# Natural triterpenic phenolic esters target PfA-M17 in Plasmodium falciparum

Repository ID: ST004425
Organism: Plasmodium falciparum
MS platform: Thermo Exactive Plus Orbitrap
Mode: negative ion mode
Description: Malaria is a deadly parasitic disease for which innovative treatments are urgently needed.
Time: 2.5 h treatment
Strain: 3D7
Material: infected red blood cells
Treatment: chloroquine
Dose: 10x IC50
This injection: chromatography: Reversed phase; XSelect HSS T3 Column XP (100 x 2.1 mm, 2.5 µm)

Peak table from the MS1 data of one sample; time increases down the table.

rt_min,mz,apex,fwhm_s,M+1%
7.82,160.998,1.6e6,36,4
7.82,118.969,9.0e5,37,-
7.82,323.227,4.2e5,31,-
7.85,253.008,5.4e5,5,-
7.85,194.945,3.2e5,27,-
7.85,219.086,1.8e6,8,-
7.87,116.972,1.8e6,5,-
7.88,116.928,1.0e6,79,-
7.88,210.037,5.2e5,5,-
7.89,178.972,3.4e6,23,-
7.89,174.956,1.1e6,47,-
7.89,202.144,6.0e5,37,-
7.89,172.133,5.0e5,31,12
7.89,222.998,4.0e5,25,-
7.89,234.974,3.9e5,45,-
7.89,201.016,3.2e5,43,-
7.90,224.022,4.1e5,102,-
7.94,159.102,4.6e5,112,11
7.94,130.943,4.2e5,82,-
7.94,141.013,3.5e5,2,-
7.96,141.013,3.8e5,2,-
7.97,155.001,2.1e6,33,-
7.97,156.990,1.6e6,38,-
7.98,299.004,7.3e5,74,11
8.00,201.024,1.8e6,76,-
8.00,267.045,6.7e5,73,-
8.00,260.974,5.2e5,40,-
8.00,143.020,3.6e5,106,-
8.01,127.001,3.1e6,23,-
8.01,305.021,8.5e5,75,-
8.01,162.977,3.7e5,57,-
8.01,229.068,3.3e5,63,-
8.02,202.986,3.4e5,62,-
8.03,153.102,5.4e5,64,-
8.03,283.027,4.1e5,79,-
8.03,175.096,3.4e5,72,-
8.05,345.274,6.7e5,44,-
8.08,141.013,3.3e5,3,-
8.09,229.010,5.2e5,8,-
8.13,219.086,2.7e6,20,-
